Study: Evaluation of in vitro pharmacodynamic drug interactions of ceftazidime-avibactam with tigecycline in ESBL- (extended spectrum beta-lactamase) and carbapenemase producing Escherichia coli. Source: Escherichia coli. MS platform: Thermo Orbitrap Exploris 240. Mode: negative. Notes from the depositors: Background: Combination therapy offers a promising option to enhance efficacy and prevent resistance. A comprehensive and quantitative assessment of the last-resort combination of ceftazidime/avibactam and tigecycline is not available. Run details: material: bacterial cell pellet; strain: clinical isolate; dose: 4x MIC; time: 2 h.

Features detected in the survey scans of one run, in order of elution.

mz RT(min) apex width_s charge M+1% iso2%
101.025 2.95 1.2e5 11 - - -
135.895 2.95 7.4e4 87 - - -
141.017 2.96 1.3e6 5 - - -
110.976 2.96 9.4e4 6 - - -
156.912 2.96 4.8e4 40 - - -
132.868 2.97 6.2e5 3 - - -
167.837 2.97 4.3e5 7 - - -
125.025 2.97 1.3e5 7 - - -
145.051 2.97 5.7e4 10 - - -
681.475 2.97 4.8e4 32 - - -
172.098 3.00 6.9e5 8 1 6 -
223.799 3.00 1.1e5 49 - - -
130.087 3.00 5.8e4 24 - - -
167.837 3.02 3.9e5 3 - - -
163.908 3.02 4.8e4 7 - - -
132.868 3.03 6.7e5 14 - - -
338.198 3.03 7.9e4 95 - - -
255.224 3.03 7.2e4 16 - - -
141.017 3.05 1.4e6 19 - - -
155.002 3.05 5.1e5 28 - - -
156.991 3.05 3.3e5 97 - - -
707.996 3.05 9.9e4 24 - - -
61.018 3.06 2.3e6 4 - - -
229.156 3.07 6.0e5 11 1 11 -
208.935 3.07 9.5e4 19 - - -
65.015 3.08 5.0e5 3 - - -
149.028 3.08 3.9e5 36 - - -
106.041 3.09 2.3e6 3 1 5 -
169.834 3.09 4.0e5 44 - - -
109.041 3.09 2.6e5 3 - - -
132.057 3.09 1.5e5 3 - - -
171.832 3.09 1.5e5 16 - - -
107.036 3.09 1.4e5 3 - - -
421.140 3.09 1.3e5 7 1 15 -
358.145 3.09 1.3e5 8 1 18 -
124.052 3.09 1.3e5 3 - - -
145.052 3.09 9.9e4 5 - - -
394.121 3.09 9.2e4 9 1 20 38
130.041 3.09 8.9e4 4 - - -
120.057 3.09 8.7e4 4 - - -
171.068 3.09 8.5e4 3 - - -
118.041 3.09 8.1e4 4 - - -
157.052 3.09 7.9e4 3 - - -
92.025 3.09 7.8e4 4 - - -
82.030 3.09 7.6e4 3 - - -
186.079 3.09 7.4e4 4 - - -
133.052 3.09 6.6e4 5 - - -
147.068 3.09 5.9e4 4 - - -
134.036 3.09 4.5e4 3 - - -
173.829 3.10 6.3e4 43 - - -
694.487 3.13 1.2e5 129 - - -
61.021 3.15 7.4e4 9 - - -
134.895 3.16 5.9e5 174 - - -
179.038 3.16 1.5e5 51 - - -
194.856 3.19 6.5e4 16 - - -
161.914 3.19 4.9e4 31 - - -
109.041 3.20 2.2e5 3 - - -
107.036 3.20 1.5e5 3 - - -
145.052 3.20 1.4e5 3 - - -
132.057 3.20 1.3e5 3 - - -
124.052 3.20 9.8e4 3 - - -
92.026 3.20 9.1e4 3 - - -
118.041 3.20 7.9e4 3 - - -
130.041 3.20 7.9e4 3 - - -
157.052 3.20 7.9e4 3 - - -
123.057 3.20 7.2e4 4 - - -
159.068 3.20 5.6e4 3 - - -
148.052 3.20 4.9e4 4 - - -
65.999 3.20 4.6e4 12 - - -
129.056 3.21 1.3e6 4 - - -
171.068 3.21 1.2e5 2 - - -
196.853 3.21 5.2e4 10 - - -
175.063 3.21 5.0e4 2 - - -
132.868 3.22 6.3e5 3 - - -
146.966 3.22 5.8e5 8 - - -
174.060 3.23 1.4e5 10 - - -
117.056 3.23 7.0e4 29 - - -
393.200 3.23 4.8e4 9 - - -
129.056 3.26 1.8e6 6 1 7 -
335.117 3.26 5.7e4 6 - - -
211.059 3.26 4.7e4 8 - - -
61.018 3.28 2.3e6 11 - - -
255.225 3.28 7.1e4 19 - - -
99.009 3.30 1.9e6 3 - - -
403.220 3.30 6.1e4 12 - - -
136.892 3.31 1.8e5 124 - - -
171.832 3.31 1.5e5 15 - - -
61.018 3.32 2.0e6 2 - - -
701.995 3.32 1.6e5 157 - - -
141.017 3.33 1.4e6 18 - - -
136.863 3.34 1.8e5 23 - - -
340.225 3.34 1.3e5 9 1 18 -
255.224 3.35 6.5e4 10 - - -
229.012 3.35 4.6e4 8 - - -
61.018 3.36 2.2e6 4 - - -
131.035 3.36 1.1e6 8 1 6 -
337.096 3.36 1.9e5 8 - - -
213.038 3.36 1.4e5 8 - - -
162.042 3.36 1.2e5 9 - - -
61.018 3.39 2.2e6 7 - - -
136.863 3.39 1.5e5 6 - - -
257.176 3.39 8.2e4 16 - - -
286.912 3.41 8.5e4 21 - - -
311.187 3.41 4.6e4 16 - - -
235.954 3.45 4.7e4 23 - - -
106.041 3.46 7.6e5 4 - - -
315.182 3.46 9.4e4 12 - - -
203.940 3.46 4.7e4 5 - - -
124.052 3.47 6.3e4 8 - - -
275.104 3.48 2.5e5 9 1 17 -
338.100 3.48 5.7e4 10 - - -
325.166 3.49 2.6e5 12 1 20 -
179.038 3.49 1.5e5 9 - - -
690.507 3.50 1.7e5 38 - - -
210.932 3.50 7.8e4 21 - - -
155.874 3.50 4.6e4 47 - - -
208.935 3.51 1.9e5 21 - - -
295.155 3.51 6.8e4 12 - - -
393.200 3.51 6.8e4 9 - - -
106.041 3.52 7.7e5 3 - - -
330.204 3.52 1.1e5 13 1 26 -
180.924 3.52 7.2e4 45 - - -
250.982 3.52 4.9e4 19 - - -
319.008 3.52 4.5e4 15 - - -
190.054 3.53 1.2e5 7 - - -
346.027 3.53 5.2e4 21 - - -
155.002 3.54 5.3e5 49 - - -
255.224 3.54 6.5e4 18 - - -
61.018 3.55 2.3e6 10 - - -
124.052 3.55 1.1e5 2 - - -
232.925 3.55 9.6e4 23 - - -
118.041 3.55 6.6e4 4 - - -
148.052 3.55 5.3e4 8 - - -
134.036 3.55 4.9e4 7 - - -
136.052 3.55 4.5e4 6 - - -
167.837 3.56 3.7e5 8 - - -
151.026 3.56 3.6e5 2 - - -
132.057 3.56 1.4e5 6 - - -
171.832 3.56 1.3e5 6 - - -
107.036 3.56 1.2e5 5 - - -
163.063 3.56 5.7e4 4 - - -
295.183 3.57 5.2e4 58 - - -
65.015 3.60 5.8e5 20 - - -
109.041 3.60 2.3e5 6 - - -
91.030 3.60 2.0e5 2 - - -
145.052 3.60 1.8e5 2 - - -
107.045 3.60 1.4e5 7 - - -
130.041 3.60 1.2e5 2 - - -
133.052 3.60 9.1e4 3 - - -
159.068 3.60 8.4e4 2 - - -
120.057 3.60 8.4e4 5 - - -
65.999 3.60 6.2e4 8 - - -
141.017 3.61 1.3e6 6 - - -
132.868 3.62 6.5e5 13 - - -
136.863 3.62 1.6e5 11 - - -
255.241 3.63 4.4e4 33 - - -
326.173 3.64 6.2e4 11 - - -
389.169 3.64 5.8e4 8 - - -
213.090 3.65 5.1e4 6 - - -
225.090 3.65 4.7e4 6 - - -
248.925 3.67 1.7e5 12 - - -
61.018 3.68 2.2e6 3 - - -
250.923 3.68 1.0e5 12 - - -
214.022 3.69 4.9e5 12 - - -
108.020 3.69 3.6e5 7 - - -
250.952 3.69 2.1e5 11 - - -
325.042 3.69 1.9e5 6 1 12 -
130.041 3.69 1.6e5 4 - - -
133.052 3.69 1.4e5 6 - - -
118.041 3.69 1.3e5 4 - - -
97.041 3.69 8.6e4 4 - - -
147.068 3.69 8.4e4 6 - - -
110.036 3.69 7.8e4 6 - - -
233.029 3.69 7.5e4 6 - - -
134.072 3.69 6.6e4 4 - - -
840.525 3.69 5.9e4 7 1 61 -
205.073 3.69 5.1e4 8 - - -
172.063 3.69 4.9e4 12 - - -
109.041 3.70 3.5e5 4 - - -
152.023 3.70 3.0e5 8 1 7 -
91.030 3.70 2.8e5 4 - - -
107.036 3.70 2.3e5 4 - - -
124.052 3.70 2.2e5 3 - - -
132.057 3.70 1.9e5 4 - - -
107.045 3.70 1.7e5 4 - - -
92.025 3.70 1.4e5 4 - - -
157.052 3.70 1.3e5 6 - - -
120.057 3.70 1.1e5 4 - - -
445.210 3.70 1.0e5 10 1 32 -
82.030 3.70 9.0e4 4 - - -
341.016 3.70 9.0e4 6 - - -
65.999 3.70 8.6e4 5 - - -
123.057 3.70 7.9e4 5 - - -
121.052 3.70 7.5e4 5 - - -
122.036 3.70 7.2e4 6 - - -
150.067 3.70 6.0e4 4 - - -
303.060 3.70 5.7e4 5 - - -
171.068 3.71 1.4e5 3 - - -
134.036 3.71 8.4e4 4 - - -
364.982 3.72 6.8e4 7 - - -
236.004 3.72 5.3e4 9 - - -
196.011 3.73 1.2e5 11 - - -
182.032 3.73 9.0e4 8 - - -
73.030 3.74 1.4e6 27 - - -
186.114 3.74 2.5e5 11 1 10 -
136.863 3.76 1.3e5 7 - - -
255.224 3.76 7.1e4 9 - - -
141.017 3.79 1.3e6 7 - - -
132.868 3.79 6.0e5 2 - - -
393.153 3.79 7.3e4 9 - - -
61.021 3.79 6.9e4 4 - - -
293.172 3.80 5.9e4 6 - - -
159.066 3.80 5.7e4 8 - - -
197.130 3.81 5.6e4 9 - - -
258.023 3.81 5.1e4 9 - - -
109.041 3.82 3.8e5 2 - - -
107.036 3.82 2.6e5 2 - - -
132.057 3.82 2.4e5 2 - - -
145.052 3.82 2.3e5 2 - - -
107.045 3.82 2.3e5 2 - - -
124.052 3.82 2.2e5 3 - - -
68.014 3.82 1.7e5 3 - - -
120.057 3.82 1.4e5 2 - - -
133.052 3.82 1.4e5 2 - - -
118.041 3.82 1.3e5 3 - - -
157.052 3.82 1.3e5 2 - - -
92.025 3.82 1.2e5 2 - - -
148.052 3.82 1.1e5 3 - - -
186.079 3.82 1.1e5 6 - - -
136.052 3.82 1.0e5 4 - - -
123.057 3.82 1.0e5 3 - - -
163.063 3.82 1.0e5 2 - - -
82.030 3.82 9.8e4 3 - - -
82.041 3.82 8.5e4 3 - - -
121.052 3.82 8.2e4 3 - - -
110.036 3.82 7.9e4 4 - - -
122.036 3.82 7.8e4 6 - - -
65.999 3.82 7.5e4 2 - - -
150.067 3.82 7.4e4 3 - - -
138.067 3.82 6.7e4 2 - - -
95.025 3.82 6.6e4 2 - - -
134.036 3.82 6.6e4 3 - - -
105.046 3.82 6.5e4 3 - - -
483.246 3.82 5.8e4 7 - - -
135.012 3.82 5.5e4 39 - - -
194.974 3.82 5.2e4 7 - - -
107.025 3.82 4.9e4 5 - - -
65.015 3.83 7.8e5 3 1 4 -
91.030 3.83 2.7e5 3 - - -
130.041 3.83 1.4e5 2 - - -
171.068 3.83 1.3e5 3 - - -
97.041 3.83 5.7e4 4 - - -
304.115 3.84 8.7e5 10 1 12 -
179.035 3.84 6.6e4 10 - - -
277.096 3.85 1.6e5 10 1 15 34
61.018 3.88 2.2e6 4 - - -
176.039 3.88 4.4e4 11 - - -
106.041 3.89 1.3e6 2 - - -
61.018 3.90 2.3e6 4 - - -
129.002 3.91 6.1e4 6 - - -
136.863 3.92 1.7e5 16 - - -
61.018 3.95 2.1e6 4 - - -
132.057 3.95 1.2e5 2 - - -
107.036 3.95 1.0e5 5 - - -
130.041 3.95 9.8e4 6 - - -
131.036 3.95 7.7e4 3 - - -
194.856 3.96 5.8e4 54 - - -
167.837 3.97 5.4e5 13 - - -
255.224 3.98 6.6e4 9 - - -
124.052 3.99 6.5e4 6 - - -
348.160 4.01 1.7e5 14 1 21 -
411.156 4.01 7.6e4 13 - - -
286.912 4.01 7.5e4 64 - - -
384.137 4.02 4.9e4 11 - - -
167.837 4.03 4.7e5 4 - - -
173.829 4.03 6.1e4 61 - - -
106.041 4.04 1.9e6 3 1 5 -
169.834 4.04 4.3e5 34 - - -
117.056 4.04 1.7e5 9 - - -
208.935 4.05 1.5e5 76 - - -
255.224 4.05 7.0e4 10 - - -
220.147 4.06 5.8e4 134 - - -
243.160 4.06 5.3e4 20 - - -
187.098 4.08 4.5e4 16 - - -
61.018 4.10 2.2e6 8 - - -
141.017 4.10 1.4e6 21 - - -
85.030 4.10 2.0e5 71 - - -
171.832 4.10 1.6e5 31 - - -
171.068 4.10 1.1e5 2 - - -
232.925 4.10 1.0e5 65 - - -
136.863 4.11 1.8e5 12 - - -
283.068 4.11 1.8e5 8 1 11 -
167.837 4.12 4.0e5 7 - - -
179.038 4.12 1.5e5 34 - - -
227.104 4.12 8.8e4 10 - - -
158.082 4.13 8.8e4 11 - - -
255.224 4.13 6.0e4 9 - - -
172.958 4.17 1.3e5 78 - - -
106.041 4.18 2.1e6 3 1 4 -
65.015 4.18 7.6e5 6 - - -
109.041 4.18 1.9e5 3 - - -
124.052 4.18 1.3e5 4 - - -
132.057 4.18 1.2e5 3 - - -
107.036 4.18 1.2e5 7 - - -
92.025 4.18 1.1e5 3 - - -
145.052 4.18 9.6e4 4 - - -
130.041 4.18 9.6e4 6 - - -
90.010 4.18 8.6e4 5 - - -
131.036 4.18 7.9e4 4 - - -
148.052 4.18 4.9e4 4 - - -
67.030 4.18 4.7e4 4 - - -
105.002 4.19 2.0e5 8 - - -
316.188 4.19 1.8e5 12 1 17 -
326.209 4.19 1.0e5 17 1 22 -
160.936 4.19 1.0e5 64 - - -
302.796 4.19 6.4e4 12 - - -
389.205 4.19 6.0e4 16 - - -
300.799 4.20 5.2e4 13 - - -
61.018 4.21 2.2e6 3 - - -
179.038 4.21 1.2e5 3 - - -
106.041 4.22 1.5e6 2 - - -
202.900 4.22 7.2e4 9 - - -
87.009 4.23 1.6e5 11 - - -
186.079 4.23 6.0e4 6 - - -
61.018 4.24 2.2e6 3 - - -
329.153 4.24 1.3e5 66 - - -
325.166 4.24 8.3e4 16 - - -
379.184 4.24 6.9e4 12 - - -
255.224 4.24 5.9e4 9 - - -
352.165 4.24 4.8e4 13 - - -
155.002 4.25 5.0e5 52 - - -
156.991 4.25 3.6e5 53 - - -
61.018 4.26 2.0e6 3 - - -
180.053 4.26 4.4e4 6 - - -
167.837 4.27 4.2e5 7 - - -
116.929 4.29 2.2e5 92 - - -
179.038 4.29 1.4e5 5 - - -
61.018 4.31 2.2e6 3 - - -
136.863 4.31 1.7e5 6 - - -
106.041 4.33 6.5e5 9 - - -
177.078 4.33 7.0e4 11 - - -
255.225 4.34 5.3e4 6 - - -
146.966 4.35 4.4e5 31 - - -
251.059 4.35 2.1e5 127 - - -
179.038 4.35 1.2e5 11 - - -
167.837 4.36 4.7e5 8 - - -
169.834 4.36 3.9e5 26 - - -
156.991 4.36 3.9e5 14 - - -
171.832 4.36 1.7e5 26 - - -
61.989 4.36 4.5e4 4 - - -
61.018 4.37 2.2e6 3 - - -
328.169 4.37 6.3e4 77 - - -
267.074 4.39 9.2e5 8 1 10 -
571.498 4.39 4.6e4 41 - - -
136.863 4.41 1.6e5 4 - - -
73.030 4.43 1.2e6 3 - - -
255.225 4.44 5.9e4 8 - - -
196.994 4.48 7.1e4 68 - - -
167.837 4.49 4.5e5 6 - - -
61.018 4.50 2.2e6 4 - - -
255.225 4.50 5.8e4 9 - - -
136.863 4.51 1.5e5 9 - - -
61.018 4.52 2.2e6 3 - - -
73.030 4.52 1.3e6 14 - - -
106.041 4.53 9.5e5 4 - - -
268.178 4.53 5.8e4 12 - - -
124.052 4.54 7.8e4 3 - - -
171.068 4.54 7.7e4 3 - - -
203.940 4.54 5.0e4 2 - - -
319.008 4.55 6.3e4 43 - - -
210.932 4.56 6.4e4 78 - - -
167.837 4.57 4.4e5 3 - - -
241.120 4.57 3.4e5 9 1 12 -
194.906 4.57 2.1e5 53 - - -
255.225 4.59 6.1e4 12 - - -
304.979 4.59 4.8e4 29 - - -
106.041 4.63 4.4e5 3 - - -
167.837 4.63 4.1e5 6 - - -
197.032 4.63 4.5e4 8 - - -
259.076 4.64 6.8e5 8 1 11 4
322.072 4.65 1.1e5 8 - - -
241.031 4.65 7.9e4 65 - - -
65.015 4.66 5.0e5 11 - - -
109.041 4.66 1.9e5 3 - - -
145.052 4.66 1.1e5 6 - - -
132.057 4.66 9.9e4 7 - - -
107.036 4.66 8.8e4 4 - - -
92.026 4.66 8.6e4 3 - - -
130.041 4.66 8.0e4 3 - - -
124.052 4.66 7.4e4 4 - - -
599.530 4.66 6.1e4 26 - - -
133.052 4.66 6.1e4 4 - - -
65.999 4.66 5.0e4 3 - - -
118.041 4.66 5.0e4 3 - - -
236.953 4.67 7.9e4 38 - - -
119.947 4.67 6.9e4 32 - - -
261.125 4.69 3.0e5 8 1 17 -
73.030 4.71 1.3e6 8 - - -
165.838 4.71 6.8e4 24 - - -
106.041 4.72 6.2e5 3 - - -
